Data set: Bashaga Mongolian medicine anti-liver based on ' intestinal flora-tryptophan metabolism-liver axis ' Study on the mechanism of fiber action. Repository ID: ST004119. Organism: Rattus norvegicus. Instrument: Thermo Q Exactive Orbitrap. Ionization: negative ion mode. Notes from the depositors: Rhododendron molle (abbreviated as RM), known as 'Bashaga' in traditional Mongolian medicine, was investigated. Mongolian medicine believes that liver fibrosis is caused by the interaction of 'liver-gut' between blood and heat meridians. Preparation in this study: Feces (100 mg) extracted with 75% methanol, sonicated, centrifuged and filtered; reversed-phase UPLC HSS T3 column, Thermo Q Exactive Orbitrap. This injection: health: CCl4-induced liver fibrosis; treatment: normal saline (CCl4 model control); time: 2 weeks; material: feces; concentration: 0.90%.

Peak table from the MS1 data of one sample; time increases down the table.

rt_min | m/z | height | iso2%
8.86 | 442.166 | 3.7e5 | -
8.86 | 447.190 | 3.4e5 | -
8.86 | 354.187 | 3.3e5 | -
8.86 | 499.109 | 3.2e5 | -
8.86 | 118.898 | 2.5e5 | -
8.86 | 389.155 | 1.8e5 | -
8.86 | 335.236 | 1.7e5 | -
8.86 | 428.117 | 1.5e5 | -
8.86 | 416.174 | 1.4e5 | -
8.86 | 298.157 | 1.4e5 | -
8.86 | 449.185 | 1.2e5 | -
8.86 | 403.180 | 1.2e5 | -
8.86 | 177.844 | 1.0e5 | -
8.86 | 557.068 | 9.7e4 | -
8.86 | 422.129 | 9.4e4 | -
8.86 | 491.338 | 9.1e4 | -
8.86 | 179.841 | 8.6e4 | -
8.86 | 383.220 | 7.9e4 | -
8.86 | 396.183 | 7.6e4 | -
8.86 | 567.096 | 6.1e4 | -
8.86 | 235.820 | 6.0e4 | -
8.86 | 535.085 | 4.8e4 | -
8.86 | 535.159 | 4.5e4 | -
8.86 | 425.205 | 3.8e4 | -
8.86 | 497.293 | 3.0e4 | -
8.86 | 130.040 | 2.5e4 | -
8.90 | 440.187 | 3.0e5 | -
8.90 | 444.181 | 3.0e5 | -
8.90 | 537.320 | 2.9e5 | -
8.90 | 481.170 | 2.8e5 | 44
8.90 | 545.114 | 2.6e5 | 25
8.90 | 152.886 | 1.1e5 | -
8.90 | 445.332 | 1.1e5 | -
8.90 | 464.179 | 9.9e4 | -
8.90 | 299.398 | 9.6e4 | -
8.90 | 120.896 | 9.6e4 | -
8.90 | 138.889 | 9.5e4 | -
8.90 | 562.104 | 8.5e4 | -
8.90 | 443.316 | 8.5e4 | -
8.90 | 411.184 | 6.4e4 | -
8.90 | 442.296 | 6.3e4 | -
8.90 | 301.033 | 5.9e4 | -
8.90 | 571.289 | 5.9e4 | -
8.90 | 171.831 | 5.6e4 | -
8.90 | 515.177 | 5.5e4 | -
8.90 | 391.154 | 5.5e4 | -
8.90 | 356.047 | 5.3e4 | -
8.90 | 116.923 | 4.9e4 | -
8.90 | 457.296 | 4.2e4 | -
8.90 | 180.839 | 4.1e4 | -
8.90 | 418.174 | 3.8e4 | -
8.90 | 270.778 | 2.4e4 | -
8.90 | 186.863 | 2.3e4 | -
8.90 | 516.098 | 2.1e4 | -
8.90 | 100.925 | 1.4e4 | -
8.93 | 216.880 | 3.5e5 | -
8.93 | 150.888 | 2.8e5 | -
8.93 | 451.143 | 1.7e5 | 39
8.93 | 118.926 | 1.6e5 | -
8.93 | 595.237 | 1.3e5 | -
8.93 | 213.883 | 9.4e4 | -
8.93 | 182.918 | 8.0e4 | -
8.93 | 169.833 | 7.5e4 | -
8.93 | 365.270 | 7.2e4 | -
8.93 | 461.172 | 7.0e4 | -
8.93 | 167.836 | 6.9e4 | -
8.93 | 226.830 | 6.2e4 | -
8.93 | 148.969 | 6.1e4 | -
8.93 | 578.246 | 6.1e4 | -
8.93 | 328.052 | 5.1e4 | -
8.93 | 160.935 | 4.8e4 | -
8.97 | 336.859 | 2.3e5 | -
8.97 | 608.188 | 2.3e5 | -
8.97 | 224.908 | 2.0e5 | -
8.97 | 195.905 | 1.9e5 | -
8.97 | 631.213 | 7.6e4 | -
8.97 | 494.106 | 6.8e4 | -
8.97 | 218.824 | 6.5e4 | -
8.97 | 244.896 | 5.9e4 | -
8.97 | 253.793 | 4.8e4 | -
8.97 | 197.906 | 4.2e4 | -
8.97 | 299.149 | 3.8e4 | -
8.97 | 582.233 | 3.7e4 | -
8.97 | 154.868 | 3.6e4 | -
8.97 | 189.931 | 3.3e4 | -
8.97 | 212.884 | 2.8e4 | -
8.97 | 362.784 | 2.2e4 | -
8.97 | 247.899 | 1.9e4 | -
9.00 | 234.819 | 2.3e5 | -
9.00 | 336.255 | 1.5e5 | -
9.00 | 585.416 | 1.1e5 | -
9.00 | 236.817 | 9.2e4 | -
9.00 | 507.369 | 5.2e4 | -
9.00 | 365.140 | 2.8e4 | -
9.00 | 277.144 | 2.1e4 | -
9.00 | 128.877 | 1.9e4 | -
9.04 | 583.458 | 3.2e5 | -
9.04 | 551.344 | 2.1e5 | -
9.04 | 496.340 | 1.3e5 | -
9.04 | 361.260 | 5.8e4 | -
9.04 | 488.155 | 5.0e4 | -
9.04 | 345.244 | 4.6e4 | -
9.04 | 477.358 | 3.0e4 | -
9.04 | 494.790 | 2.6e4 | -
9.04 | 251.846 | 2.2e4 | -
9.08 | 257.212 | 1.7e5 | -
9.08 | 585.352 | 1.2e5 | -
9.08 | 636.349 | 9.7e4 | -
9.08 | 389.270 | 7.9e4 | -
9.08 | 409.296 | 7.0e4 | -
9.08 | 640.291 | 6.9e4 | -
9.08 | 225.897 | 6.5e4 | -
9.08 | 324.846 | 6.1e4 | -
9.08 | 508.340 | 5.7e4 | -
9.08 | 104.927 | 5.0e4 | -
9.08 | 668.287 | 4.9e4 | -
9.08 | 249.849 | 3.3e4 | -
9.08 | 549.319 | 2.8e4 | -
9.08 | 178.915 | 2.5e4 | -
9.08 | 326.830 | 2.5e4 | -
9.08 | 627.484 | 2.4e4 | -
9.08 | 428.871 | 2.2e4 | -
9.11 | 106.040 | 1.2e5 | -
9.11 | 134.898 | 5.5e4 | -
9.11 | 558.332 | 4.7e4 | -
9.11 | 252.916 | 4.4e4 | -
9.11 | 312.836 | 4.2e4 | -
9.11 | 249.892 | 4.0e4 | -
9.11 | 392.158 | 3.8e4 | -
9.11 | 145.941 | 2.6e4 | -
9.11 | 198.864 | 2.1e4 | -
9.11 | 382.130 | 1.8e4 | -
9.15 | 521.333 | 3.1e5 | -
9.15 | 219.845 | 8.9e4 | -
9.15 | 441.232 | 5.6e4 | -
9.15 | 221.842 | 5.1e4 | -
9.15 | 401.270 | 5.0e4 | -
9.15 | 599.395 | 4.8e4 | -
9.15 | 519.278 | 4.7e4 | -
9.15 | 481.258 | 4.2e4 | -
9.15 | 290.854 | 4.1e4 | -
9.15 | 428.134 | 3.9e4 | -
9.15 | 511.307 | 3.7e4 | -
9.15 | 115.915 | 3.0e4 | -
9.15 | 323.813 | 2.2e4 | -
9.15 | 244.884 | 1.9e4 | -
9.15 | 206.824 | 1.9e4 | -
9.15 | 138.906 | 1.8e4 | -
9.15 | 192.932 | 1.5e4 | -
9.18 | 469.332 | 2.8e5 | -
9.18 | 215.868 | 1.6e5 | -
9.18 | 217.865 | 1.1e5 | -
9.18 | 538.323 | 9.3e4 | -
9.18 | 127.869 | 8.8e4 | -
9.18 | 242.887 | 6.4e4 | -
9.18 | 462.079 | 6.2e4 | -
9.18 | 473.363 | 5.0e4 | -
9.18 | 259.878 | 4.5e4 | -
9.18 | 535.400 | 4.0e4 | -
9.18 | 349.867 | 3.8e4 | -
9.18 | 199.886 | 3.1e4 | -
9.18 | 129.055 | 2.2e4 | -
9.18 | 219.862 | 2.2e4 | -
9.22 | 297.243 | 3.2e5 | -
9.22 | 458.085 | 2.3e5 | -
9.22 | 426.172 | 1.9e5 | -
9.22 | 460.082 | 1.9e5 | -
9.22 | 445.332 | 1.9e5 | -
9.22 | 375.290 | 1.8e5 | -
9.22 | 416.143 | 1.7e5 | -
9.22 | 325.275 | 1.6e5 | -
9.22 | 443.174 | 1.6e5 | -
9.22 | 228.904 | 4.3e4 | -
9.22 | 123.008 | 2.7e4 | -
9.22 | 966.574 | 2.4e4 | -
9.22 | 163.003 | 2.2e4 | -
9.25 | 437.327 | 7.1e4 | -
9.25 | 472.834 | 6.5e4 | -
9.25 | 467.315 | 6.5e4 | -
9.25 | 169.833 | 6.1e4 | -
9.25 | 145.930 | 3.7e4 | -
9.25 | 535.309 | 2.8e4 | -
9.25 | 245.904 | 2.3e4 | -
9.29 | 135.970 | 3.7e5 | -
9.29 | 620.207 | 3.6e5 | -
9.29 | 216.880 | 3.6e5 | -
9.29 | 150.888 | 2.8e5 | -
9.29 | 433.332 | 2.7e5 | -
9.29 | 118.898 | 2.3e5 | -
9.29 | 218.876 | 2.2e5 | -
9.29 | 118.926 | 2.0e5 | -
9.29 | 602.291 | 2.0e5 | -
9.29 | 339.215 | 1.8e5 | -
9.29 | 192.928 | 1.6e5 | -
9.29 | 321.243 | 1.3e5 | -
9.29 | 120.895 | 1.2e5 | -
9.29 | 622.204 | 1.2e5 | -
9.29 | 592.262 | 1.1e5 | -
9.29 | 194.905 | 1.1e5 | -
9.29 | 609.253 | 1.0e5 | -
